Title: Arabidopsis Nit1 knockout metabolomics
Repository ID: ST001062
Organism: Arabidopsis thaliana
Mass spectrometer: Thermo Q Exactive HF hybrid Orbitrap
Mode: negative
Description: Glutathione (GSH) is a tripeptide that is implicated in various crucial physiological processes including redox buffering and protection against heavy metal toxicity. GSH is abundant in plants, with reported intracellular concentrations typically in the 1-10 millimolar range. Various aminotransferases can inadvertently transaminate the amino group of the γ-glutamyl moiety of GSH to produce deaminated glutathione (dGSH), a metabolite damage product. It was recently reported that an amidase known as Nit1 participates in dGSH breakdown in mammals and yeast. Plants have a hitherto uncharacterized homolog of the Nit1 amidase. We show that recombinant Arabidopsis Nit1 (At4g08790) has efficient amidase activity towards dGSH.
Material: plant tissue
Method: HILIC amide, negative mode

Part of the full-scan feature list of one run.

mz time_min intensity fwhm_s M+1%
119.269 5.99 3.2e5 2 -
223.980 5.99 3.0e5 2 -
115.002 5.99 3.0e6 8 -
98.955 5.99 2.1e6 3 -
259.013 5.99 1.1e6 3 -
224.866 5.99 9.9e5 2 -
176.916 5.99 8.6e5 3 -
557.021 5.99 7.6e5 2 -
383.062 5.99 4.0e5 2 -
97.958 5.99 3.7e5 3 -
135.044 5.99 3.4e5 5 -
241.002 6.00 3.1e6 4 -
208.037 6.00 2.9e6 4 -
71.013 6.00 2.9e6 7 -
84.769 6.00 2.8e6 6 -
164.047 6.00 2.8e6 5 6
527.011 6.00 2.7e6 3 20
321.062 6.00 2.5e6 6 15
111.763 6.00 2.4e6 3 -
121.028 6.00 2.3e6 5 8
75.462 6.00 1.9e6 4 -
193.013 6.00 1.1e6 4 -
379.943 6.00 1.1e6 3 -
85.019 6.00 1.1e6 5 -
285.001 6.00 1.0e6 3 -
320.959 6.00 9.2e5 3 -
545.022 6.00 8.3e5 3 -
179.071 6.00 8.1e5 4 -
71.011 6.00 6.8e5 6 -
75.573 6.00 5.3e5 4 -
169.788 6.00 5.2e5 6 -
75.463 6.00 5.2e5 4 -
85.020 6.00 5.1e5 5 -
513.089 6.00 4.6e5 4 -
355.067 6.00 4.0e5 2 -
68.006 6.00 4.0e5 4 -
440.084 6.00 3.8e5 5 -
95.951 6.00 3.4e5 4 -
112.014 6.00 3.1e5 4 -
169.792 6.00 2.5e5 6 -
787.135 6.01 1.4e6 3 38
111.766 6.01 1.2e6 3 -
196.923 6.01 7.0e5 4 -
895.116 6.01 5.7e5 2 -
815.160 6.01 5.5e5 2 -
98.963 6.01 4.0e5 4 -
317.996 6.01 2.5e5 4 -
205.044 6.02 3.8e5 3 -
439.034 6.02 2.3e5 4 -
576.112 6.02 2.3e5 2 -
372.043 6.03 2.0e6 3 -
438.998 6.04 1.6e6 7 30
532.103 6.05 2.4e6 11 -
519.100 6.05 2.5e5 10 -
369.083 6.05 6.0e5 7 -
430.081 6.05 5.2e5 1 -
346.825 6.05 2.4e5 9 -
339.959 6.05 2.3e5 5 -
339.193 6.06 5.9e5 3 -
331.576 6.06 2.3e5 7 -
133.050 6.07 5.9e5 3 -
439.161 6.07 4.1e5 3 -
469.256 6.07 3.3e5 3 -
231.931 6.08 7.5e5 7 -
535.146 6.08 4.7e5 3 26
323.088 6.08 4.6e5 3 -
270.977 6.08 4.2e5 3 -
111.008 6.09 6.3e5 5 -
100.932 6.10 6.5e5 6 -
132.867 6.10 4.2e5 7 -
85.028 6.10 3.4e5 5 -
407.060 6.10 3.3e5 17 -
361.114 6.10 3.2e5 2 -
338.951 6.10 3.1e5 3 -
87.007 6.10 2.7e5 7 -
161.008 6.10 2.4e5 6 -
129.018 6.11 2.0e6 30 -
101.023 6.11 4.5e5 12 -
701.135 6.11 3.9e5 7 40
717.109 6.11 3.6e5 7 52
188.035 6.11 3.5e5 3 -
159.029 6.11 2.3e5 5 -
418.085 6.12 5.5e5 3 17
72.992 6.12 4.3e5 6 -
463.049 6.12 3.5e5 2 15
133.050 6.14 8.2e5 6 -
100.003 6.14 5.2e5 10 -
103.002 6.14 2.3e5 22 -
292.031 6.15 2.8e5 28 -
124.983 6.15 2.5e5 3 -
91.002 6.16 2.0e6 10 -
500.157 6.18 7.7e5 3 24
111.008 6.18 6.6e5 5 -
345.109 6.18 5.2e5 4 19
112.987 6.18 5.1e5 12 -
101.023 6.18 3.9e5 3 -
341.124 6.19 1.6e6 3 16
523.148 6.19 6.6e5 2 19
373.151 6.19 6.2e5 4 16
89.023 6.19 5.9e5 12 -
440.024 6.19 3.7e5 13 -
149.045 6.19 3.3e5 24 -
100.932 6.20 5.6e5 4 -
121.028 6.20 3.0e5 2 -
217.035 6.22 1.7e6 3 9
179.055 6.22 6.8e5 20 7
357.120 6.22 6.5e5 3 20
195.050 6.22 2.2e5 22 7
678.169 6.23 3.0e6 2 -
111.008 6.23 7.0e5 2 -
115.002 6.23 5.2e5 4 -
151.039 6.23 4.7e5 3 -
121.028 6.23 4.5e5 3 -
195.029 6.23 3.4e5 3 -
401.099 6.23 3.2e5 3 20
339.109 6.23 3.1e5 5 24
236.056 6.23 2.8e5 6 20
374.065 6.23 2.4e5 2 -
338.089 6.24 3.2e6 2 23
401.084 6.24 1.8e6 3 18
99.008 6.24 1.4e6 11 -
384.094 6.24 6.6e5 2 18
100.003 6.24 5.3e5 2 -
72.992 6.24 4.8e5 11 -
132.867 6.24 4.5e5 6 -
85.028 6.24 3.8e5 9 -
242.015 6.24 2.2e5 27 -
194.049 6.25 7.5e5 3 -
101.023 6.25 4.7e5 6 -
215.032 6.25 3.9e5 16 -
251.067 6.25 2.4e5 3 -
283.104 6.26 2.4e6 3 11
242.052 6.29 5.2e5 18 7
116.927 6.29 3.1e5 16 -
535.146 6.30 2.1e6 4 30
85.028 6.30 3.3e5 6 -
349.042 6.30 1.2e6 2 13
309.062 6.30 7.6e5 4 14
111.008 6.30 7.4e5 12 -
506.120 6.30 6.4e5 2 19
132.867 6.30 4.7e5 7 -
101.023 6.30 4.6e5 4 -
365.124 6.30 2.6e5 3 20
473.203 6.30 2.5e5 2 -
668.185 6.31 3.2e5 3 33
175.024 6.32 6.4e5 9 -
391.100 6.33 8.8e5 3 12
374.110 6.33 6.8e5 3 20
100.003 6.33 5.2e5 5 -
193.050 6.33 4.5e5 5 -
241.899 6.33 4.3e5 2 -
112.984 6.33 3.7e5 9 6
166.050 6.33 3.2e5 3 6
328.104 6.33 2.2e5 3 -
361.115 6.34 3.1e5 2 16
514.157 6.34 3.1e6 2 27
531.147 6.34 3.1e6 2 23
236.005 6.34 2.8e6 28 -
468.151 6.34 1.4e6 2 21
133.050 6.34 1.2e6 27 6
504.129 6.34 1.1e6 2 24
808.233 6.34 9.9e5 2 43
112.987 6.34 5.6e5 10 4
325.078 6.34 3.2e5 13 12
100.003 6.38 5.3e5 4 -
139.984 6.38 4.6e5 2 -
427.198 6.38 3.0e5 2 27
473.203 6.38 2.2e5 2 34
99.008 6.38 1.5e6 10 6
568.118 6.38 1.2e6 6 26
617.262 6.38 5.8e5 3 46
424.050 6.38 5.1e5 25 -
101.023 6.38 4.1e5 2 -
129.038 6.38 3.0e5 28 -
432.046 6.38 2.8e5 2 18
343.104 6.38 2.2e5 3 20
401.167 6.39 2.2e5 2 -
63.503 6.39 2.2e5 29 -
91.002 6.40 1.8e6 13 -
146.965 6.40 7.2e5 7 -
112.986 6.41 5.1e5 11 -
185.031 6.42 7.3e5 8 7
100.932 6.42 6.8e5 17 -
291.033 6.42 3.8e5 7 -
335.135 6.42 2.8e5 2 16
500.157 6.44 2.6e5 3 30
330.047 6.45 3.8e6 12 13
323.135 6.45 1.6e6 2 13
336.058 6.45 7.2e5 3 12
384.115 6.45 6.4e5 3 16
161.045 6.45 5.1e5 3 -
351.120 6.45 2.8e5 2 15
277.129 6.45 2.6e5 2 -
144.029 6.46 1.4e6 3 5
99.008 6.46 1.2e6 8 -
100.003 6.46 5.8e5 7 -
111.008 6.46 5.6e5 4 -
101.023 6.46 4.4e5 6 8
223.097 6.47 2.2e5 5 14
419.092 6.49 2.3e5 3 27
